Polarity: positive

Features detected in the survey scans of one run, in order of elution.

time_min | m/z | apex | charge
17.15 | 734.764 | 5.5e1 | -
17.15 | 406.332 | 5.5e1 | -
17.15 | 698.654 | 5.1e1 | -
17.15 | 494.461 | 4.9e1 | -
17.15 | 584.500 | 4.4e1 | -
17.15 | 509.479 | 4.4e1 | -
17.15 | 746.724 | 4.4e1 | -
17.15 | 519.459 | 3.8e1 | -
17.15 | 326.879 | 3.0e1 | -
17.16 | 614.551 | 7.1e1 | -
17.16 | 651.654 | 7.0e1 | -
17.16 | 631.592 | 6.7e1 | -
17.16 | 507.470 | 3.5e1 | -
17.16 | 452.432 | 2.7e1 | -
17.16 | 768.723 | 2.7e1 | -
17.16 | 1006.747 | 2.1e1 | -
17.16 | 397.303 | 1.7e1 | -
17.17 | 642.584 | 6.8e1 | -
17.17 | 539.528 | 6.4e1 | -
17.17 | 542.558 | 5.1e1 | -
17.17 | 547.494 | 4.6e1 | -
17.17 | 521.487 | 3.9e1 | -
17.17 | 543.462 | 3.1e1 | -
17.18 | 531.392 | 6.0e1 | -
17.18 | 544.491 | 3.7e1 | -
17.18 | 541.557 | 3.5e1 | -
17.18 | 442.433 | 1.5e1 | -
17.18 | 529.555 | 1.4e1 | -
17.18 | 623.628 | 6.9e1 | -
17.18 | 701.400 | 6.0e1 | -
17.18 | 747.523 | 5.9e1 | -
17.18 | 1347.871 | 3.9e1 | 1
17.18 | 731.494 | 3.9e1 | -
17.18 | 1083.769 | 2.9e1 | -
17.18 | 414.279 | 2.0e1 | -
17.18 | 774.547 | 2.0e1 | -
17.19 | 682.634 | 5.6e1 | -
17.19 | 730.721 | 3.4e1 | -
17.19 | 740.712 | 2.7e1 | -
17.19 | 147.935 | 2.5e1 | -
17.20 | 753.425 | 6.4e1 | -
17.20 | 655.614 | 5.1e1 | -
17.20 | 525.521 | 4.6e1 | -
17.20 | 714.685 | 4.5e1 | -
17.20 | 681.492 | 4.4e1 | -
17.20 | 480.445 | 4.0e1 | -
17.20 | 673.891 | 2.5e1 | -
17.20 | 450.394 | 2.5e1 | -
17.21 | 520.482 | 6.5e1 | -
17.21 | 702.692 | 6.4e1 | -
17.21 | 601.539 | 5.7e1 | -
17.21 | 494.466 | 5.2e1 | -
17.21 | 569.578 | 4.9e1 | -
17.21 | 528.550 | 3.7e1 | -
17.21 | 570.471 | 3.5e1 | -
17.21 | 619.440 | 3.2e1 | -
17.21 | 938.773 | 2.6e1 | -
17.21 | 103.957 | 2.5e1 | -
17.21 | 490.435 | 2.3e1 | -
17.21 | 733.725 | 2.3e1 | -
17.21 | 481.459 | 2.3e1 | -
17.21 | 1142.749 | 1.5e1 | -
17.21 | 124.089 | 1.1e1 | -
17.22 | 512.511 | 6.6e1 | -
17.22 | 583.602 | 6.5e1 | -
17.22 | 684.634 | 5.7e1 | 1
17.22 | 629.576 | 4.8e1 | -
17.22 | 732.738 | 4.3e1 | -
17.22 | 766.712 | 3.5e1 | -
17.22 | 495.469 | 3.1e1 | -
17.22 | 906.806 | 3.0e1 | -
17.22 | 809.852 | 2.6e1 | -
17.22 | 515.434 | 2.1e1 | -
17.22 | 186.150 | 1.7e1 | -
17.23 | 508.490 | 6.6e1 | -
17.23 | 413.272 | 6.4e1 | -
17.23 | 555.569 | 6.2e1 | -
17.23 | 406.329 | 5.0e1 | -
17.23 | 492.448 | 4.4e1 | -
17.23 | 722.536 | 4.0e1 | -
17.23 | 605.901 | 3.8e1 | -
17.23 | 669.602 | 3.3e1 | -
17.23 | 526.425 | 2.9e1 | -
17.23 | 503.427 | 2.4e1 | -
17.23 | 782.725 | 1.9e1 | -
17.23 | 600.552 | 6.8e1 | -
17.23 | 770.846 | 5.4e1 | -
17.23 | 535.501 | 4.8e1 | -
17.23 | 541.549 | 4.0e1 | -
17.23 | 870.772 | 3.3e1 | -
17.23 | 599.636 | 2.4e1 | -
17.24 | 498.905 | 7.1e1 | -
17.24 | 570.593 | 6.7e1 | -
17.24 | 537.512 | 5.7e1 | -
17.24 | 146.983 | 4.2e1 | -
17.24 | 695.689 | 2.8e1 | -
17.24 | 758.759 | 2.6e1 | -
17.25 | 549.518 | 7.0e1 | -
17.25 | 551.536 | 5.8e1 | -
17.25 | 587.523 | 5.3e1 | -
17.25 | 544.488 | 4.5e1 | -
17.25 | 721.584 | 4.2e1 | -
17.25 | 441.309 | 3.7e1 | -
17.25 | 681.698 | 3.3e1 | -
17.25 | 729.694 | 2.7e1 | -
17.25 | 464.418 | 2.0e1 | -
17.25 | 774.793 | 1.9e1 | -
17.25 | 527.427 | 1.8e1 | -
17.26 | 647.633 | 5.9e1 | -
17.26 | 659.623 | 5.2e1 | -
17.26 | 599.519 | 5.1e1 | -
17.26 | 355.283 | 4.6e1 | -
17.26 | 705.698 | 4.5e1 | -
17.26 | 528.540 | 4.4e1 | -
17.26 | 712.664 | 4.3e1 | -
17.26 | 518.460 | 4.2e1 | -
17.26 | 571.480 | 3.6e1 | -
17.27 | 645.611 | 5.9e1 | -
17.27 | 129.988 | 4.5e1 | -
17.27 | 527.533 | 3.8e1 | -
17.27 | 393.303 | 3.5e1 | -
17.27 | 449.380 | 2.8e1 | -
17.27 | 803.801 | 1.4e1 | -
17.27 | 242.921 | 1.4e1 | -
17.28 | 546.494 | 6.8e1 | -
17.28 | 506.469 | 4.8e1 | -
17.28 | 511.503 | 4.3e1 | -
17.28 | 684.216 | 4.2e1 | -
17.28 | 702.864 | 6.9e1 | -
17.28 | 338.342 | 6.0e1 | -
17.28 | 549.510 | 5.4e1 | -
17.28 | 514.527 | 4.0e1 | -
17.28 | 684.199 | 3.7e1 | -
17.28 | 500.509 | 2.7e1 | -
17.28 | 475.406 | 1.4e1 | -
17.29 | 572.518 | 6.3e1 | -
17.29 | 718.702 | 6.2e1 | -
17.29 | 700.665 | 5.9e1 | -
17.29 | 684.643 | 5.4e1 | -
17.29 | 469.926 | 5.0e1 | -
17.29 | 838.833 | 4.4e1 | -
17.29 | 452.406 | 2.3e1 | -
17.29 | 470.472 | 2.3e1 | -
17.29 | 408.360 | 1.8e1 | -
17.30 | 643.589 | 5.5e1 | -
17.30 | 682.632 | 4.3e1 | -
17.30 | 669.607 | 3.8e1 | -
17.30 | 470.482 | 3.3e1 | -
17.30 | 217.105 | 1.9e1 | -
17.31 | 600.540 | 7.1e1 | -
17.31 | 539.527 | 6.4e1 | -
17.31 | 615.562 | 5.7e1 | -
17.31 | 687.642 | 4.8e1 | -
17.31 | 542.568 | 3.8e1 | -
17.31 | 559.504 | 3.6e1 | -
17.31 | 519.464 | 3.4e1 | -
17.31 | 938.761 | 2.4e1 | -
17.31 | 758.752 | 2.3e1 | -
17.31 | 341.264 | 2.1e1 | -
17.31 | 501.349 | 1.3e1 | -
17.32 | 563.526 | 7.1e1 | -
17.32 | 561.512 | 6.1e1 | -
17.32 | 677.666 | 5.8e1 | -
17.32 | 496.483 | 5.4e1 | -
17.32 | 355.279 | 4.6e1 | -
17.32 | 544.480 | 4.5e1 | -
17.32 | 509.490 | 3.2e1 | -
17.32 | 466.430 | 2.9e1 | -
17.32 | 752.696 | 2.6e1 | -
17.32 | 556.467 | 2.5e1 | -
17.32 | 149.934 | 2.1e1 | -
17.33 | 732.729 | 4.3e1 | -
17.33 | 537.906 | 2.9e1 | -
17.33 | 490.448 | 2.3e1 | -
17.33 | 516.461 | 2.1e1 | -
17.33 | 103.960 | 2.0e1 | -
17.34 | 631.588 | 6.6e1 | -
17.34 | 699.646 | 3.3e1 | -
17.34 | 639.533 | 3.0e1 | -
17.34 | 767.719 | 1.7e1 | -
17.34 | 670.625 | 6.9e1 | -
17.34 | 567.569 | 6.9e1 | -
17.34 | 665.665 | 6.1e1 | -
17.34 | 523.498 | 5.7e1 | -
17.34 | 673.635 | 4.8e1 | -
17.34 | 720.718 | 4.6e1 | -
17.34 | 654.576 | 4.3e1 | -
17.34 | 741.875 | 3.3e1 | -
17.34 | 464.416 | 2.2e1 | -
17.35 | 512.520 | 6.7e1 | 1
17.35 | 532.483 | 6.5e1 | -
17.35 | 641.579 | 5.3e1 | -
17.35 | 511.495 | 3.3e1 | -
17.35 | 495.463 | 2.3e1 | -
17.36 | 493.445 | 2.7e1 | -
17.36 | 748.729 | 2.6e1 | -
17.36 | 1074.720 | 1.3e1 | -
17.37 | 670.613 | 6.1e1 | -
17.37 | 586.524 | 5.9e1 | -
17.37 | 625.629 | 5.4e1 | -
17.37 | 558.491 | 5.2e1 | -
17.37 | 463.395 | 1.8e1 | -
17.37 | 424.379 | 1.5e1 | -
17.38 | 601.541 | 6.4e1 | -
17.38 | 716.695 | 5.6e1 | -
17.38 | 728.706 | 5.1e1 | -
17.38 | 422.349 | 4.2e1 | -
17.38 | 401.936 | 3.9e1 | -
17.38 | 783.746 | 1.8e1 | -
17.39 | 539.533 | 6.9e1 | -
17.39 | 617.580 | 6.9e1 | -
17.39 | 659.613 | 6.0e1 | -
17.39 | 338.342 | 4.8e1 | -
17.39 | 732.741 | 4.3e1 | -
17.39 | 570.482 | 3.9e1 | -
17.39 | 544.483 | 3.7e1 | -
17.39 | 744.724 | 3.6e1 | -
17.39 | 765.551 | 1.9e1 | -
17.39 | 476.411 | 1.8e1 | -
17.39 | 877.875 | 1.4e1 | -
17.39 | 537.520 | 6.5e1 | -
17.39 | 573.513 | 5.6e1 | -
17.39 | 694.701 | 5.3e1 | -
17.39 | 697.645 | 3.0e1 | -
17.39 | 583.480 | 2.6e1 | -
17.39 | 102.091 | 2.5e1 | -
17.39 | 709.519 | 2.1e1 | -
17.39 | 170.096 | 1.6e1 | -
17.40 | 508.488 | 6.4e1 | -
17.40 | 661.635 | 6.3e1 | -
17.40 | 523.493 | 4.5e1 | -
17.40 | 529.431 | 2.9e1 | -
17.40 | 505.449 | 2.4e1 | -
17.40 | 945.823 | 2.2e1 | -
17.41 | 639.651 | 6.0e1 | -
17.41 | 583.593 | 5.2e1 | -
17.41 | 693.709 | 3.9e1 | -
17.41 | 470.464 | 3.3e1 | -
17.41 | 449.366 | 1.5e1 | -
17.42 | 645.601 | 7.1e1 | -
17.42 | 702.869 | 6.1e1 | -
17.42 | 675.657 | 5.3e1 | -
17.42 | 533.477 | 4.4e1 | -
17.42 | 478.435 | 3.6e1 | -
17.42 | 745.718 | 2.0e1 | -
17.42 | 513.532 | 1.9e1 | -
17.43 | 553.553 | 6.2e1 | -
17.43 | 399.312 | 5.7e1 | -
17.43 | 714.680 | 5.4e1 | -
17.43 | 519.461 | 4.0e1 | -
17.43 | 598.523 | 4.0e1 | -
17.43 | 406.335 | 3.7e1 | -
17.43 | 500.512 | 3.2e1 | -
17.43 | 468.448 | 3.0e1 | -
17.43 | 357.265 | 2.2e1 | -
17.43 | 197.976 | 2.0e1 | -
17.44 | 700.657 | 5.7e1 | -
17.44 | 535.502 | 5.2e1 | -
17.44 | 657.599 | 5.1e1 | -
17.44 | 518.468 | 4.5e1 | -
17.44 | 492.446 | 3.8e1 | -
17.44 | 809.838 | 2.8e1 | -
17.45 | 577.547 | 6.9e1 | -
17.45 | 718.710 | 6.1e1 | -
17.45 | 712.677 | 4.6e1 | -
17.45 | 742.700 | 3.5e1 | -
17.45 | 673.898 | 3.0e1 | -
17.45 | 1006.769 | 2.1e1 | -
17.45 | 426.386 | 1.9e1 | -
17.46 | 631.592 | 6.7e1 | -
17.46 | 512.516 | 6.4e1 | -
17.46 | 734.787 | 5.8e1 | -
17.46 | 732.725 | 4.3e1 | -
17.46 | 406.326 | 4.3e1 | -
17.46 | 746.733 | 3.2e1 | -
17.46 | 425.372 | 3.0e1 | -
17.46 | 737.564 | 2.4e1 | -
17.47 | 684.641 | 6.4e1 | -
17.47 | 597.619 | 6.1e1 | -
17.47 | 556.572 | 5.3e1 | -
17.47 | 541.549 | 4.9e1 | -
17.48 | 569.576 | 5.7e1 | -
17.48 | 698.655 | 5.2e1 | -
17.48 | 506.469 | 5.2e1 | -
17.48 | 687.652 | 4.7e1 | -
17.48 | 533.488 | 4.7e1 | -
17.48 | 599.522 | 4.5e1 | -
17.48 | 763.519 | 2.2e1 | -
17.49 | 575.533 | 5.9e1 | -
17.49 | 716.702 | 5.6e1 | -
17.49 | 703.675 | 4.0e1 | -
17.49 | 537.912 | 3.7e1 | -
17.49 | 484.484 | 3.5e1 | -
17.49 | 444.326 | 1.5e1 | -
17.50 | 671.621 | 5.4e1 | -
17.50 | 523.501 | 4.8e1 | -
17.50 | 691.686 | 4.3e1 | -
17.50 | 639.667 | 4.0e1 | -
17.50 | 497.487 | 3.1e1 | -
17.50 | 701.671 | 3.0e1 | -
17.50 | 505.457 | 2.7e1 | -
17.50 | 1210.688 | 1.5e1 | -
17.50 | 680.701 | 6.6e1 | -
17.50 | 627.566 | 5.2e1 | -
17.50 | 573.511 | 5.1e1 | -
17.50 | 673.634 | 5.1e1 | -
17.50 | 719.711 | 2.7e1 | -
17.51 | 645.613 | 6.1e1 | -
17.51 | 670.623 | 5.7e1 | -
17.51 | 626.555 | 4.9e1 | -
17.51 | 521.480 | 4.3e1 | -
17.51 | 338.344 | 3.9e1 | -
17.51 | 490.437 | 3.4e1 | -
17.51 | 102.087 | 2.9e1 | -
17.51 | 326.877 | 2.7e1 | -
17.51 | 877.843 | 1.9e1 | -
17.52 | 549.515 | 6.5e1 | -
17.52 | 656.613 | 6.3e1 | -
17.52 | 586.526 | 6.0e1 | -
17.52 | 532.481 | 5.1e1 | -
17.52 | 730.717 | 4.7e1 | -
17.52 | 535.500 | 4.7e1 | -
17.52 | 571.488 | 4.6e1 | -
17.52 | 518.469 | 4.3e1 | -
17.52 | 146.980 | 4.0e1 | -
17.52 | 689.664 | 4.0e1 | -
17.52 | 452.420 | 2.7e1 | -
17.52 | 112.112 | 1.7e1 | -
17.53 | 684.646 | 5.1e1 | -
17.53 | 525.515 | 4.8e1 | -
17.53 | 696.648 | 4.6e1 | -
17.53 | 513.403 | 2.9e1 | -
17.53 | 493.462 | 2.8e1 | -
17.54 | 694.698 | 6.9e1 | -
17.54 | 656.604 | 6.5e1 | -
17.54 | 520.486 | 6.1e1 | -
17.54 | 498.497 | 5.9e1 | -
17.54 | 557.467 | 4.5e1 | -
17.54 | 497.479 | 3.3e1 | -
17.54 | 519.463 | 2.7e1 | -
17.54 | 464.420 | 2.6e1 | -
17.54 | 571.608 | 1.6e1 | -
17.55 | 628.583 | 6.8e1 | -
17.55 | 661.636 | 6.5e1 | -
17.55 | 547.487 | 5.1e1 | -
17.55 | 569.587 | 4.8e1 | -
17.55 | 639.563 | 4.3e1 | -
17.55 | 504.451 | 3.7e1 | -
17.55 | 425.359 | 2.5e1 | -
17.55 | 407.330 | 2.2e1 | -
17.56 | 508.481 | 5.6e1 | -
17.56 | 583.602 | 5.1e1 | -
17.56 | 556.571 | 4.4e1 | -
17.56 | 802.798 | 4.4e1 | -
17.56 | 470.468 | 2.9e1 | -
17.56 | 495.473 | 2.6e1 | -
17.56 | 186.149 | 2.4e1 | -
17.56 | 429.310 | 2.2e1 | -
17.56 | 341.270 | 2.2e1 | -
17.56 | 716.693 | 4.8e1 | -
17.56 | 673.643 | 4.6e1 | -
17.56 | 612.530 | 3.6e1 | -
17.56 | 758.723 | 3.0e1 | -
17.56 | 500.514 | 2.9e1 | -
17.56 | 414.276 | 1.7e1 | -
17.56 | 449.382 | 1.4e1 | -
17.57 | 617.565 | 6.3e1 | -
17.57 | 494.471 | 4.6e1 | -
17.57 | 599.526 | 4.1e1 | -
17.57 | 519.451 | 3.3e1 | -
17.57 | 715.676 | 3.1e1 | -
17.57 | 738.704 | 2.7e1 | -
17.57 | 513.514 | 2.4e1 | -
17.57 | 149.932 | 2.0e1 | -
17.57 | 541.428 | 1.4e1 | -
17.57 | 420.889 | 1.2e1 | -
17.58 | 640.576 | 5.8e1 | -
17.58 | 537.521 | 5.4e1 | -
17.58 | 555.571 | 4.4e1 | -
17.58 | 542.551 | 4.2e1 | -
17.58 | 129.990 | 4.2e1 | -
17.58 | 530.831 | 3.9e1 | -
17.58 | 499.498 | 2.2e1 | -
17.58 | 242.928 | 1.2e1 | -
17.59 | 643.580 | 5.2e1 | -
17.59 | 406.333 | 4.5e1 | -
17.59 | 686.446 | 3.0e1 | -
17.59 | 543.465 | 2.0e1 | -
17.59 | 479.434 | 1.7e1 | -
17.60 | 629.569 | 5.9e1 | -
17.60 | 701.671 | 2.6e1 | -
17.60 | 399.309 | 2.4e1 | -
17.61 | 102.128 | 6.9e1 | -
17.61 | 100.114 | 4.4e1 | -
17.61 | 598.821 | 2.7e1 | -
17.61 | 530.843 | 4.1e1 | -
17.61 | 186.153 | 3.3e1 | -
17.61 | 703.665 | 3.3e1 | -
17.61 | 742.700 | 3.0e1 | -
17.61 | 478.439 | 2.4e1 | -
